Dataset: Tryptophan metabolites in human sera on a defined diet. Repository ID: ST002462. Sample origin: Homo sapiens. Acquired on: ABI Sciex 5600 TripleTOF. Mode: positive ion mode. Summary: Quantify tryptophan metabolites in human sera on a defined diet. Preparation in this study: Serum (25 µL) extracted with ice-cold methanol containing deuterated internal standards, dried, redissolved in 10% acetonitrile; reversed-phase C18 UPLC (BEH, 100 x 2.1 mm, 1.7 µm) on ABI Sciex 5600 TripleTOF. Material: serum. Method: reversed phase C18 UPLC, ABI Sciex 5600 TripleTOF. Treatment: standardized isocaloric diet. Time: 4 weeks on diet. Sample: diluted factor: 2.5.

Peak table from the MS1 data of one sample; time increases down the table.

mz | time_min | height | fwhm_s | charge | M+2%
413.188 | 13.57 | 7.5e2 | 11 | - | -
293.244 | 13.57 | 6.1e2 | 21 | - | -
430.347 | 13.57 | 4.3e2 | 16 | - | -
289.286 | 13.57 | 3.9e2 | 14 | - | -
241.206 | 13.57 | 3.0e2 | 18 | - | -
179.197 | 13.57 | 2.6e2 | 23 | - | -
165.180 | 13.57 | 2.2e2 | 14 | - | -
149.147 | 13.57 | 2.1e2 | 28 | - | -
395.374 | 13.57 | 2.1e2 | 21 | - | -
224.226 | 13.57 | 1.1e2 | 21 | - | -
151.162 | 13.57 | 1.0e2 | 18 | - | -
431.314 | 13.61 | 5.0e2 | 9 | - | -
342.340 | 13.61 | 4.7e2 | 14 | - | -
212.223 | 13.61 | 4.5e2 | 14 | - | -
277.246 | 13.61 | 4.0e2 | 37 | - | -
393.342 | 13.61 | 3.5e2 | 55 | - | -
378.306 | 13.61 | 3.3e2 | 25 | - | -
227.188 | 13.61 | 3.2e2 | 16 | - | -
455.427 | 13.61 | 2.4e2 | 18 | - | -
324.327 | 13.61 | 2.2e2 | 21 | - | -
104.115 | 13.61 | 2.0e2 | 18 | - | -
447.437 | 13.61 | 1.7e2 | 37 | - | -
343.330 | 13.61 | 1.7e2 | 14 | - | -
435.327 | 13.61 | 1.5e2 | 18 | - | -
279.125 | 13.61 | 1.2e2 | 25 | - | -
449.344 | 13.65 | 6.7e2 | 7 | - | -
494.892 | 13.65 | 5.7e2 | 9 | - | -
361.317 | 13.65 | 4.6e2 | 14 | - | -
367.288 | 13.65 | 4.6e2 | 14 | - | -
467.434 | 13.65 | 3.7e2 | 21 | - | -
491.910 | 13.65 | 3.6e2 | 11 | - | -
477.415 | 13.65 | 3.0e2 | 21 | - | -
405.383 | 13.65 | 2.8e2 | 9 | - | -
299.293 | 13.65 | 2.0e2 | 16 | - | -
310.275 | 13.65 | 1.8e2 | 32 | - | -
207.196 | 13.65 | 1.8e2 | 16 | - | -
214.203 | 13.69 | 5.9e2 | 14 | - | -
439.362 | 13.69 | 5.2e2 | 16 | - | -
469.894 | 13.69 | 3.4e2 | 9 | - | -
197.175 | 13.69 | 2.9e2 | 11 | - | -
481.355 | 13.69 | 2.4e2 | 18 | - | -
193.179 | 13.69 | 2.1e2 | 16 | - | -
417.344 | 13.72 | 4.8e2 | 23 | 2 | -
226.205 | 13.72 | 4.6e2 | 11 | - | -
299.255 | 13.72 | 4.2e2 | 18 | - | -
266.202 | 13.72 | 4.1e2 | 14 | - | -
362.347 | 13.72 | 3.9e2 | 11 | - | -
430.429 | 13.72 | 3.8e2 | 39 | - | -
382.487 | 13.72 | 3.6e2 | 14 | - | -
407.329 | 13.72 | 3.4e2 | 18 | - | -
385.351 | 13.72 | 3.3e2 | 16 | - | -
447.878 | 13.72 | 2.8e2 | 9 | - | -
424.326 | 13.72 | 2.8e2 | 21 | - | -
291.227 | 13.72 | 2.6e2 | 41 | - | -
465.026 | 13.72 | 2.2e2 | 9 | - | -
209.176 | 13.72 | 2.2e2 | 14 | - | -
208.192 | 13.72 | 1.5e2 | 9 | - | -
375.296 | 13.72 | 1.4e2 | 30 | - | -
327.214 | 13.72 | 1.2e2 | 18 | - | -
417.818 | 13.76 | 7.5e2 | 16 | - | -
414.838 | 13.76 | 6.0e2 | 16 | - | -
406.323 | 13.76 | 5.9e2 | 14 | 2 | -
244.218 | 13.76 | 5.7e2 | 14 | - | -
200.186 | 13.76 | 4.4e2 | 12 | - | -
198.206 | 13.76 | 2.7e2 | 18 | - | -
203.186 | 13.76 | 2.4e2 | 51 | - | -
343.372 | 13.76 | 2.3e2 | 14 | - | -
237.208 | 13.76 | 1.6e2 | 30 | - | -
291.681 | 13.80 | 4.4e2 | 14 | - | -
186.168 | 13.80 | 2.7e2 | 16 | - | -
169.139 | 13.80 | 1.8e2 | 9 | - | -
415.372 | 13.84 | 2.8e2 | 7 | - | -
456.460 | 13.88 | 7.3e2 | 11 | - | -
474.371 | 13.88 | 7.2e2 | 9 | - | -
255.261 | 13.88 | 5.0e2 | 11 | - | -
384.305 | 13.88 | 3.5e2 | 11 | - | -
484.442 | 13.88 | 3.1e2 | 9 | - | -
170.135 | 13.88 | 2.7e2 | 18 | - | -
411.387 | 13.88 | 2.6e2 | 30 | - | -
219.235 | 13.88 | 2.2e2 | 23 | - | -
421.381 | 13.88 | 1.9e2 | 25 | - | -
285.290 | 13.88 | 1.6e2 | 21 | - | -
301.178 | 13.88 | 1.5e2 | 18 | - | -
107.094 | 13.88 | 9.5e1 | 23 | - | -
393.338 | 13.92 | 5.4e2 | 16 | - | -
419.366 | 13.92 | 5.1e2 | 18 | - | -
498.919 | 13.92 | 5.1e2 | 14 | - | -
486.027 | 13.92 | 4.6e2 | 9 | 3 | -
471.684 | 13.92 | 4.6e2 | 11 | - | -
469.694 | 13.92 | 3.5e2 | 11 | - | -
378.309 | 13.92 | 3.1e2 | 9 | - | -
392.822 | 13.92 | 3.0e2 | 11 | - | -
298.344 | 13.92 | 2.7e2 | 23 | - | -
284.290 | 13.92 | 2.5e2 | 9 | - | -
405.382 | 13.92 | 2.2e2 | 9 | - | -
499.051 | 13.92 | 2.1e2 | 14 | - | -
493.375 | 13.92 | 2.1e2 | 34 | - | -
419.331 | 13.92 | 2.0e2 | 14 | - | -
384.370 | 13.92 | 1.9e2 | 18 | - | -
311.186 | 13.92 | 1.5e2 | 14 | - | -
358.348 | 13.92 | 1.4e2 | 16 | - | -
189.168 | 13.92 | 1.3e2 | 32 | - | -
121.111 | 13.92 | 1.1e2 | 28 | - | -
259.271 | 13.92 | 9.3e1 | 21 | - | -
282.310 | 13.95 | 6.9e2 | 11 | - | -
240.125 | 13.95 | 5.8e2 | 11 | - | -
335.260 | 13.95 | 4.2e2 | 28 | - | -
184.092 | 13.95 | 3.8e2 | 18 | - | -
495.393 | 13.95 | 2.7e2 | 14 | - | -
341.352 | 13.95 | 2.5e2 | 25 | - | -
145.136 | 13.95 | 2.0e2 | 60 | - | -
341.133 | 13.95 | 1.7e2 | 57 | - | -
239.261 | 13.95 | 1.3e2 | 34 | - | -
479.883 | 13.99 | 7.2e2 | 12 | - | -
226.240 | 13.99 | 5.1e2 | 11 | - | -
425.339 | 13.99 | 5.1e2 | 16 | - | -
55.044 | 13.99 | 4.4e2 | 21 | - | -
305.193 | 13.99 | 4.3e2 | 32 | - | -
261.249 | 13.99 | 3.7e2 | 18 | - | -
307.298 | 13.99 | 3.3e2 | 18 | - | -
410.812 | 13.99 | 2.7e2 | 18 | - | -
334.252 | 13.99 | 2.4e2 | 23 | - | -
485.417 | 13.99 | 2.3e2 | 11 | - | -
455.018 | 13.99 | 2.3e2 | 11 | - | -
386.302 | 13.99 | 2.0e2 | 14 | - | -
90.514 | 13.99 | 1.3e2 | 14 | - | -
341.137 | 13.99 | 1.3e2 | 23 | - | -
495.463 | 13.99 | 1.1e2 | 16 | - | -
136.074 | 13.99 | 1.0e2 | 32 | - | -
164.160 | 13.99 | 7.2e1 | 18 | - | -
353.219 | 14.03 | 6.1e2 | 9 | - | -
415.205 | 14.03 | 5.3e2 | 7 | - | -
327.292 | 14.03 | 5.2e2 | 18 | - | -
476.904 | 14.03 | 4.3e2 | 12 | - | -
463.397 | 14.03 | 4.2e2 | 32 | - | -
298.305 | 14.03 | 4.2e2 | 21 | - | -
447.329 | 14.03 | 3.9e2 | 12 | - | -
441.994 | 14.03 | 3.8e2 | 18 | 3 | -
155.122 | 14.03 | 3.8e2 | 18 | - | -
368.229 | 14.03 | 3.3e2 | 99 | - | -
423.319 | 14.03 | 3.3e2 | 11 | - | -
372.408 | 14.03 | 2.8e2 | 37 | - | -
467.363 | 14.03 | 2.5e2 | 25 | - | -
371.358 | 14.03 | 2.3e2 | 25 | - | -
395.377 | 14.03 | 2.2e2 | 53 | - | -
449.346 | 14.03 | 2.2e2 | 18 | - | -
303.263 | 14.03 | 2.1e2 | 9 | - | -
459.359 | 14.03 | 2.0e2 | 21 | - | -
312.363 | 14.03 | 1.8e2 | 16 | - | -
405.307 | 14.03 | 1.7e2 | 14 | - | -
351.340 | 14.03 | 1.6e2 | 16 | - | -
493.448 | 14.03 | 1.6e2 | 30 | - | -
402.816 | 14.03 | 1.4e2 | 12 | - | -
270.310 | 14.03 | 1.3e2 | 37 | - | -
173.170 | 14.03 | 1.3e2 | 23 | - | -
115.121 | 14.03 | 1.1e2 | 39 | - | -
205.217 | 14.03 | 9.3e1 | 16 | - | -
52.021 | 14.07 | 4.9e2 | 18 | - | -
249.211 | 14.07 | 4.4e2 | 11 | - | -
454.885 | 14.07 | 4.2e2 | 9 | - | -
253.244 | 14.07 | 3.6e2 | 14 | - | -
428.322 | 14.07 | 3.5e2 | 14 | - | -
432.872 | 14.07 | 2.9e2 | 9 | - | -
159.154 | 14.07 | 2.5e2 | 67 | - | -
498.052 | 14.07 | 2.3e2 | 9 | - | -
485.386 | 14.11 | 3.7e2 | 21 | - | -
247.219 | 14.11 | 3.4e2 | 16 | - | -
411.383 | 14.11 | 3.4e2 | 23 | - | -
349.225 | 14.11 | 3.0e2 | 18 | - | -
254.240 | 14.11 | 2.6e2 | 16 | - | -
356.334 | 14.11 | 2.0e2 | 28 | - | -
252.224 | 14.11 | 1.7e2 | 11 | - | -
306.195 | 14.11 | 1.6e2 | 18 | - | -
287.306 | 14.11 | 1.2e2 | 46 | - | -
355.325 | 14.11 | 1.2e2 | 25 | - | -
437.344 | 14.11 | 8.9e1 | 21 | - | -
276.664 | 14.15 | 6.4e2 | 14 | - | -
277.211 | 14.18 | 3.8e2 | 9 | - | -
459.303 | 14.18 | 3.5e2 | 14 | - | -
421.846 | 14.22 | 6.2e2 | 11 | 2 | -
282.310 | 14.22 | 5.9e2 | 21 | - | -
269.239 | 14.22 | 5.7e2 | 14 | - | -
322.307 | 14.22 | 4.2e2 | 30 | - | -
163.091 | 14.22 | 2.7e2 | 9 | - | -
345.246 | 14.26 | 7.4e2 | 16 | - | -
467.424 | 14.26 | 7.1e2 | 11 | - | -
410.811 | 14.26 | 6.4e2 | 11 | - | -
379.350 | 14.26 | 5.6e2 | 11 | - | -
282.282 | 14.26 | 4.2e2 | 9 | - | -
497.912 | 14.26 | 3.8e2 | 14 | - | -
373.352 | 14.26 | 3.2e2 | 9 | - | -
461.678 | 14.26 | 3.1e2 | 9 | - | -
358.306 | 14.26 | 3.0e2 | 11 | - | -
335.315 | 14.26 | 2.7e2 | 7 | - | -
413.835 | 14.26 | 2.6e2 | 16 | - | -
369.228 | 14.26 | 2.4e2 | 25 | - | -
400.326 | 14.26 | 2.0e2 | 16 | - | -
439.325 | 14.26 | 1.6e2 | 11 | - | -
305.269 | 14.26 | 1.5e2 | 18 | - | -
411.355 | 14.26 | 1.4e2 | 16 | - | -
